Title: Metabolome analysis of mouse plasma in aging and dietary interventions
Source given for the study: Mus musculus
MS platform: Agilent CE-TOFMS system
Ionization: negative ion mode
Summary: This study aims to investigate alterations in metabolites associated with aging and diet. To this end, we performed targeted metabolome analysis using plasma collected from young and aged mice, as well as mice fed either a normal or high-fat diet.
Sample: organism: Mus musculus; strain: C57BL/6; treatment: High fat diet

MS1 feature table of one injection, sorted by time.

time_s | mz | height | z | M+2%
1368 | 60.618 | 3.4e3 | - | -
1368 | 121.714 | 1.5e3 | - | -
1369 | 682.021 | 1.9e3 | - | -
1370 | 58.972 | 4.4e3 | - | -
1370 | 61.390 | 1.9e3 | - | -
1371 | 60.238 | 5.8e3 | - | -
1371 | 94.016 | 4.4e3 | - | -
1371 | 61.153 | 2.5e3 | - | -
1371 | 118.932 | 1.8e3 | - | -
1371 | 118.787 | 1.7e3 | - | -
1371 | 61.701 | 1.5e3 | - | -
1371 | 60.116 | 8.8e3 | - | -
1371 | 62.066 | 1.5e3 | - | -
1371 | 89.024 | 1.5e3 | - | -
1373 | 60.699 | 3.1e3 | - | -
1373 | 124.040 | 1.7e3 | - | -
1374 | 77.997 | 4.1e3 | - | -
1374 | 61.381 | 1.9e3 | - | -
1374 | 123.993 | 1.9e3 | - | -
1375 | 121.727 | 1.6e3 | - | -
1375 | 121.862 | 1.5e3 | - | -
1376 | 59.729 | 1.1e4 | - | -
1376 | 120.210 | 6.5e3 | - | -
1376 | 121.643 | 1.6e3 | - | -
1376 | 118.514 | 1.8e3 | - | -
1376 | 61.646 | 1.6e3 | - | -
1376 | 118.875 | 1.6e3 | - | -
1377 | 61.408 | 1.8e3 | - | -
1378 | 58.576 | 3.4e3 | - | -
1379 | 118.837 | 1.6e3 | - | -
1380 | 92.162 | 5.7e3 | - | -
1380 | 121.291 | 2.1e3 | - | -
1380 | 92.133 | 1.0e4 | - | -
1380 | 194.989 | 2.2e3 | - | -
1381 | 120.453 | 4.3e3 | - | -
1381 | 58.616 | 3.9e3 | - | -
1381 | 61.162 | 2.4e3 | - | -
1381 | 118.274 | 2.1e3 | - | -
1382 | 118.926 | 1.7e3 | - | -
1382 | 60.184 | 6.6e3 | - | -
1382 | 61.500 | 1.7e3 | - | -
1383 | 194.984 | 2.2e3 | - | -
1383 | 682.022 | 1.9e3 | - | -
1384 | 94.992 | 1.5e3 | - | -
1385 | 61.090 | 3.3e3 | - | -
1386 | 119.834 | 8.4e3 | - | -
1386 | 120.173 | 7.4e3 | - | -
1386 | 58.972 | 4.3e3 | - | -
1386 | 118.767 | 1.7e3 | - | -
1386 | 62.067 | 1.7e3 | - | -
1387 | 59.814 | 9.8e3 | - | -
1387 | 61.363 | 2.0e3 | - | -
1387 | 118.882 | 1.7e3 | - | -
1387 | 118.799 | 1.7e3 | - | -
1388 | 92.146 | 1.0e4 | - | -
1388 | 118.565 | 1.8e3 | - | -
1388 | 61.732 | 1.5e3 | - | -
1389 | 120.281 | 5.3e3 | - | -
1389 | 77.022 | 1.6e3 | - | -
1390 | 120.408 | 4.4e3 | - | -
1390 | 92.314 | 3.5e3 | - | -
1390 | 124.035 | 1.7e3 | - | -
1392 | 120.894 | 2.6e3 | - | -
1393 | 119.821 | 8.6e3 | - | -
1393 | 59.950 | 7.6e3 | - | -
1393 | 120.510 | 3.8e3 | - | -
1393 | 144.996 | 1.9e3 | - | -
1393 | 61.701 | 1.6e3 | - | -
1394 | 59.841 | 9.3e3 | - | -
1394 | 60.468 | 4.1e3 | - | -
1394 | 61.090 | 3.1e3 | - | -
1394 | 58.624 | 3.6e3 | - | -
1394 | 92.336 | 3.3e3 | - | -
1394 | 194.988 | 2.0e3 | - | -
1396 | 61.094 | 3.1e3 | - | -
1396 | 118.286 | 1.9e3 | - | -
1397 | 120.325 | 5.2e3 | - | -
1397 | 61.208 | 2.3e3 | - | -
1398 | 120.173 | 7.3e3 | - | -
1398 | 106.021 | 1.7e3 | - | -
1398 | 60.184 | 6.6e3 | - | -
1398 | 123.994 | 1.9e3 | - | -
1400 | 120.613 | 3.5e3 | - | -
1400 | 60.691 | 3.1e3 | - | -
1400 | 92.470 | 2.1e3 | - | -
1400 | 92.498 | 2.1e3 | - | -
1402 | 118.072 | 1.9e3 | - | -
1402 | 118.451 | 1.9e3 | - | -
1402 | 61.646 | 1.6e3 | - | -
1402 | 91.038 | 2.4e3 | - | -
1403 | 121.252 | 2.1e3 | - | -
1403 | 118.933 | 1.7e3 | - | -
1403 | 124.034 | 1.7e3 | - | -
1404 | 58.883 | 4.2e3 | - | -
1404 | 92.291 | 3.2e3 | - | -
1404 | 92.363 | 2.9e3 | - | -
1404 | 61.217 | 2.4e3 | - | -
1404 | 58.492 | 2.3e3 | - | -
1404 | 106.023 | 1.8e3 | - | -
1404 | 61.673 | 1.6e3 | - | -
1404 | 120.542 | 3.6e3 | - | -
1406 | 60.822 | 2.9e3 | - | -
1406 | 119.803 | 9.7e3 | - | -
1406 | 92.162 | 9.2e3 | - | -
1406 | 59.941 | 7.9e3 | - | -
1406 | 60.854 | 2.7e3 | - | -
1406 | 121.688 | 1.5e3 | - | -
1407 | 120.173 | 7.4e3 | - | -
1407 | 60.166 | 6.8e3 | - | -
1407 | 118.286 | 2.1e3 | - | -
1407 | 118.375 | 1.9e3 | - | -
1407 | 94.991 | 1.4e3 | - | -
1408 | 60.713 | 3.2e3 | - | -
1408 | 194.984 | 2.1e3 | - | -
1408 | 123.993 | 1.9e3 | - | -
1408 | 120.242 | 5.9e3 | - | -
1408 | 58.642 | 3.9e3 | - | -
1409 | 118.457 | 1.9e3 | - | -
1410 | 118.173 | 2.0e3 | - | -
1410 | 60.184 | 6.7e3 | - | -
1411 | 123.989 | 1.9e3 | - | -
1411 | 194.989 | 1.8e3 | - | -
1411 | 94.996 | 1.4e3 | - | -
1412 | 92.403 | 2.6e3 | - | -
1412 | 65.998 | 1.5e3 | - | -
1412 | 59.869 | 8.7e3 | - | -
1412 | 118.502 | 1.8e3 | - | -
1413 | 60.555 | 3.9e3 | - | -
1413 | 121.406 | 1.9e3 | - | -
1414 | 58.937 | 4.4e3 | - | -
1414 | 118.907 | 1.6e3 | - | -
1414 | 58.495 | 2.2e3 | - | -
1415 | 121.740 | 1.5e3 | - | -
1416 | 120.383 | 4.4e3 | - | -
1416 | 58.892 | 3.9e3 | - | -
1416 | 62.024 | 2.4e3 | - | -
1416 | 61.714 | 1.6e3 | - | -
1418 | 59.949 | 7.5e3 | - | -
1418 | 121.765 | 1.6e3 | - | -
1418 | 60.954 | 2.4e3 | - | -
1419 | 119.726 | 1.1e4 | - | -
1419 | 60.872 | 2.7e3 | - | -
1420 | 119.962 | 6.6e3 | - | -
1420 | 92.396 | 2.8e3 | - | -
1420 | 60.826 | 2.8e3 | - | -
1420 | 155.004 | 1.5e3 | - | -
1421 | 60.645 | 3.4e3 | - | -
1421 | 118.135 | 1.9e3 | - | -
1421 | 124.035 | 1.8e3 | - | -
1421 | 92.694 | 1.5e3 | - | -
1422 | 92.190 | 4.8e3 | - | -
1422 | 120.446 | 4.2e3 | - | -
1422 | 120.708 | 3.1e3 | - | -
1422 | 118.805 | 1.7e3 | - | -
1422 | 60.274 | 5.6e3 | - | -
1422 | 58.687 | 4.0e3 | - | -
1422 | 58.471 | 1.9e3 | - | -
1422 | 96.973 | 1.6e3 | - | -
1423 | 58.883 | 4.0e3 | - | -
1423 | 60.935 | 2.6e3 | - | -
1423 | 62.031 | 2.4e3 | - | -
1424 | 119.650 | 1.2e4 | - | -
1424 | 194.984 | 2.0e3 | - | -
1425 | 60.202 | 6.6e3 | - | -
1425 | 58.793 | 4.2e3 | - | -
1425 | 118.198 | 2.0e3 | - | -
1426 | 61.094 | 3.1e3 | - | -
1426 | 118.046 | 1.9e3 | - | -
1426 | 118.514 | 1.9e3 | - | -
1426 | 77.023 | 1.6e3 | - | -
1426 | 61.595 | 1.6e3 | - | -
1426 | 121.701 | 1.4e3 | - | -
1426 | 89.024 | 1.4e3 | - | -
1426 | 59.778 | 1.1e4 | - | -
1426 | 92.133 | 1.1e4 | - | -
1426 | 119.771 | 9.3e3 | - | -
1426 | 121.598 | 1.7e3 | - | -
1428 | 61.226 | 2.3e3 | - | -
1428 | 144.991 | 1.6e3 | - | -
1428 | 60.324 | 5.3e3 | - | -
1428 | 61.427 | 1.9e3 | - | -
1428 | 121.624 | 1.6e3 | - | -
1429 | 61.190 | 2.3e3 | - | -
1430 | 60.708 | 3.1e3 | - | -
1430 | 92.336 | 2.8e3 | - | -
1430 | 92.470 | 2.2e3 | - | -
1430 | 118.818 | 1.6e3 | - | -
1430 | 118.077 | 2.0e3 | - | -
1430 | 121.342 | 1.9e3 | - | -
1430 | 123.990 | 1.8e3 | - | -
1431 | 118.888 | 1.6e3 | - | -
1432 | 58.892 | 4.0e3 | - | -
1432 | 121.239 | 2.2e3 | - | -
1433 | 60.953 | 2.5e3 | - | -
1433 | 118.236 | 2.1e3 | - | -
1433 | 118.463 | 2.0e3 | - | -
1433 | 124.040 | 1.8e3 | - | -
1433 | 121.566 | 1.6e3 | - | -
1434 | 60.890 | 2.6e3 | - | -
1434 | 77.022 | 2.1e3 | - | -
1434 | 118.856 | 1.6e3 | - | -
1434 | 61.109 | 2.9e3 | - | -
1434 | 60.817 | 2.8e3 | - | -
1434 | 61.673 | 1.4e3 | - | -
1435 | 59.959 | 7.3e3 | - | -
1435 | 60.672 | 3.4e3 | - | -
1435 | 92.627 | 1.4e3 | - | -
1436 | 60.740 | 3.0e3 | - | -
1436 | 682.029 | 1.8e3 | - | -
1436 | 94.992 | 1.5e3 | - | -
1436 | 120.172 | 7.3e3 | - | -
1436 | 118.933 | 1.7e3 | - | -
1436 | 121.534 | 1.7e3 | - | -
1437 | 119.936 | 7.1e3 | - | -
1437 | 58.771 | 4.3e3 | - | -
1437 | 89.024 | 1.5e3 | - | -
1438 | 120.613 | 3.4e3 | - | -
1438 | 61.660 | 1.6e3 | - | -
1438 | 60.116 | 8.8e3 | - | -
1438 | 92.291 | 3.4e3 | - | -
1439 | 120.395 | 4.7e3 | - | -
1439 | 61.094 | 3.0e3 | - | -
1439 | 118.451 | 1.7e3 | - | -
1440 | 92.441 | 2.4e3 | - | -
1440 | 61.732 | 1.6e3 | - | -
1440 | 60.568 | 3.9e3 | - | -
1440 | 120.510 | 3.8e3 | - | -
1440 | 61.481 | 1.8e3 | - | -
1440 | 61.554 | 1.8e3 | - | -
1440 | 92.559 | 1.7e3 | - | -
1441 | 92.307 | 3.2e3 | - | -
1442 | 106.021 | 2.0e3 | - | -
1442 | 144.995 | 1.7e3 | - | -
1442 | 118.603 | 1.7e3 | - | -
1443 | 60.297 | 5.2e3 | - | -
1444 | 119.955 | 7.1e3 | - | -
1444 | 60.500 | 4.0e3 | - | -
1444 | 60.831 | 2.8e3 | - | -
1444 | 121.644 | 1.6e3 | - | -
1444 | 58.941 | 4.8e3 | - | -
1445 | 123.993 | 1.9e3 | - | -
1445 | 682.021 | 1.7e3 | - | -
1445 | 121.663 | 1.5e3 | - | -
1445 | 94.996 | 1.4e3 | - | -
1446 | 60.202 | 6.2e3 | - | -
1446 | 60.772 | 2.9e3 | - | -
1447 | 75.980 | 2.5e3 | - | -
1447 | 61.829 | 1.4e3 | - | -
1448 | 294.982 | 1.5e3 | - | -
1448 | 119.988 | 6.2e3 | - | -
1448 | 60.953 | 2.4e3 | - | -
1449 | 118.921 | 1.7e3 | - | -
1450 | 119.732 | 1.0e4 | - | -
1450 | 194.984 | 2.1e3 | - | -
1450 | 682.031 | 1.7e3 | - | -
1451 | 92.191 | 4.6e3 | - | -
1451 | 120.421 | 4.5e3 | - | -
1451 | 58.918 | 4.0e3 | - | -
1451 | 89.024 | 1.6e3 | - | -
1452 | 61.427 | 2.0e3 | - | -
1452 | 118.667 | 1.8e3 | - | -
1453 | 92.224 | 4.2e3 | - | -
1453 | 58.901 | 3.9e3 | - | -
1454 | 118.185 | 2.0e3 | - | -
1454 | 92.542 | 1.8e3 | - | -
1455 | 120.747 | 3.0e3 | - | -
1455 | 92.582 | 1.7e3 | - | -
1456 | 61.582 | 1.8e3 | - | -
1456 | 118.907 | 1.6e3 | - | -
1458 | 60.112 | 8.9e3 | - | -
1458 | 59.923 | 7.7e3 | - | -
1458 | 60.184 | 6.8e3 | - | -
1458 | 120.446 | 4.3e3 | - | -
1458 | 144.991 | 1.9e3 | - | -
1460 | 119.899 | 7.4e3 | - | -
1460 | 120.357 | 4.8e3 | - | -
1460 | 121.637 | 1.6e3 | - | -
1460 | 92.314 | 3.4e3 | - | -
1460 | 121.605 | 1.6e3 | - | -
1461 | 92.133 | 1.0e4 | - | -
1461 | 60.166 | 7.1e3 | - | -
1461 | 92.414 | 2.6e3 | - | -
1462 | 194.989 | 2.0e3 | - | -
1462 | 124.035 | 1.7e3 | - | -
1462 | 106.021 | 1.6e3 | - | -
1462 | 59.796 | 1.0e4 | - | -
1464 | 118.223 | 1.9e3 | - | -
1464 | 61.783 | 1.4e3 | - | -
1464 | 77.023 | 1.8e3 | - | -
1464 | 61.500 | 1.8e3 | - | -
1465 | 60.401 | 4.8e3 | - | -
1465 | 60.895 | 2.8e3 | - | -
1465 | 61.226 | 2.5e3 | - | -
1466 | 60.727 | 3.1e3 | - | -
1466 | 62.027 | 2.5e3 | - | -
1466 | 121.220 | 2.4e3 | - | -
1466 | 92.218 | 4.3e3 | - | -
1466 | 123.989 | 1.9e3 | - | -
1466 | 94.992 | 1.4e3 | - | -
1467 | 94.016 | 4.4e3 | - | -
1468 | 60.374 | 4.8e3 | - | -
1468 | 92.292 | 3.6e3 | - | -
1468 | 58.616 | 3.6e3 | - | -
1468 | 118.628 | 1.8e3 | - | -
1468 | 118.009 | 1.7e3 | - | -
1468 | 121.522 | 1.7e3 | - | -
1468 | 121.694 | 1.5e3 | - | -
1469 | 118.754 | 1.6e3 | - | -
1469 | 118.653 | 1.6e3 | - | -
1470 | 92.190 | 4.5e3 | - | -
1470 | 60.654 | 3.3e3 | - | -
1470 | 92.671 | 1.5e3 | - | -
1470 | 92.269 | 3.6e3 | - | -
1470 | 61.308 | 2.2e3 | - | -
1471 | 59.778 | 1.1e4 | - | -
1472 | 58.869 | 4.2e3 | - | -
1472 | 92.514 | 2.0e3 | - | -
1474 | 134.043 | 2.9e3 | - | -
1474 | 118.205 | 2.0e3 | - | -
1474 | 61.418 | 1.9e3 | - | -
1474 | 118.381 | 1.9e3 | - | -
1474 | 120.236 | 5.9e3 | - | -
1474 | 118.033 | 1.8e3 | - | -
1475 | 60.854 | 2.7e3 | - | -
1475 | 118.426 | 1.9e3 | - | -
1476 | 92.162 | 5.8e3 | - | -
1476 | 118.927 | 1.9e3 | - | -
1476 | 118.774 | 1.7e3 | - | -
1476 | 119.797 | 9.8e3 | - | -
1476 | 59.909 | 7.9e3 | - | -
1476 | 60.148 | 7.5e3 | - | -
1476 | 60.184 | 6.9e3 | - | -
1476 | 61.213 | 2.3e3 | - | -
1476 | 121.342 | 1.9e3 | - | -
1476 | 118.641 | 1.8e3 | - | -
1477 | 60.536 | 3.9e3 | - | -
1477 | 61.090 | 3.2e3 | - | -
1478 | 58.941 | 4.5e3 | - | -
1478 | 121.374 | 2.0e3 | - | -
1478 | 118.337 | 1.8e3 | - | -
1478 | 682.022 | 1.8e3 | - | -
1478 | 92.336 | 2.9e3 | - | -
1478 | 61.820 | 1.5e3 | - | -
1480 | 294.982 | 1.6e3 | - | -
1480 | 60.283 | 5.5e3 | - | -
1480 | 118.451 | 1.9e3 | - | -
1481 | 60.550 | 4.0e3 | - | -
1481 | 120.677 | 3.2e3 | - | -
1481 | 60.699 | 3.1e3 | - | -
1481 | 118.299 | 2.0e3 | - | -
1481 | 121.381 | 1.9e3 | - | -
1482 | 58.589 | 3.4e3 | - | -
1482 | 60.681 | 3.4e3 | - | -
1482 | 106.021 | 2.0e3 | - | -
1482 | 61.801 | 1.5e3 | - | -
1483 | 119.930 | 7.2e3 | - | -
1483 | 119.988 | 6.5e3 | - | -
1483 | 120.638 | 3.4e3 | - | -
1483 | 61.163 | 2.4e3 | - | -
1484 | 60.166 | 6.7e3 | - | -
1484 | 118.324 | 1.9e3 | - | -
1485 | 60.121 | 9.4e3 | - | -
1486 | 119.962 | 6.7e3 | - | -
1486 | 60.835 | 2.8e3 | - | -
1486 | 61.491 | 1.8e3 | - | -
1486 | 123.993 | 1.8e3 | - | -
1486 | 120.792 | 2.9e3 | - | -
1486 | 61.336 | 2.2e3 | - | -
1487 | 59.922 | 8.2e3 | - | -
1487 | 61.094 | 3.0e3 | - | -
1487 | 61.701 | 1.6e3 | - | -
1488 | 60.184 | 6.7e3 | - | -
1489 | 119.873 | 7.9e3 | - | -
1489 | 58.971 | 4.7e3 | - | -
1489 | 60.555 | 3.7e3 | - | -
1489 | 61.235 | 2.3e3 | - | -
1490 | 60.355 | 4.9e3 | - | -
1490 | 194.989 | 2.5e3 | - | -
1490 | 94.992 | 1.6e3 | - | -
1491 | 60.627 | 3.6e3 | - | -
1491 | 118.292 | 2.0e3 | - | -
1491 | 121.394 | 1.8e3 | - | -
1492 | 121.342 | 2.0e3 | - | -
1492 | 61.354 | 1.9e3 | - | -
1492 | 118.971 | 1.8e3 | - | -
1492 | 682.020 | 1.7e3 | - | -
1492 | 77.023 | 1.4e3 | - | -
1492 | 121.727 | 1.4e3 | - | -
1492 | 58.874 | 4.0e3 | - | -
1492 | 60.758 | 3.0e3 | - | -
1492 | 118.927 | 1.7e3 | - | -
1493 | 60.963 | 2.4e3 | - | -
1493 | 124.035 | 1.7e3 | - | -
1494 | 61.545 | 1.8e3 | - | -
1494 | 61.331 | 2.1e3 | - | -
1495 | 60.129 | 9.2e3 | - | -
1495 | 119.898 | 7.3e3 | - | -
1495 | 118.584 | 1.9e3 | - | -
1496 | 120.173 | 7.4e3 | - | -
1496 | 60.727 | 3.1e3 | - | -
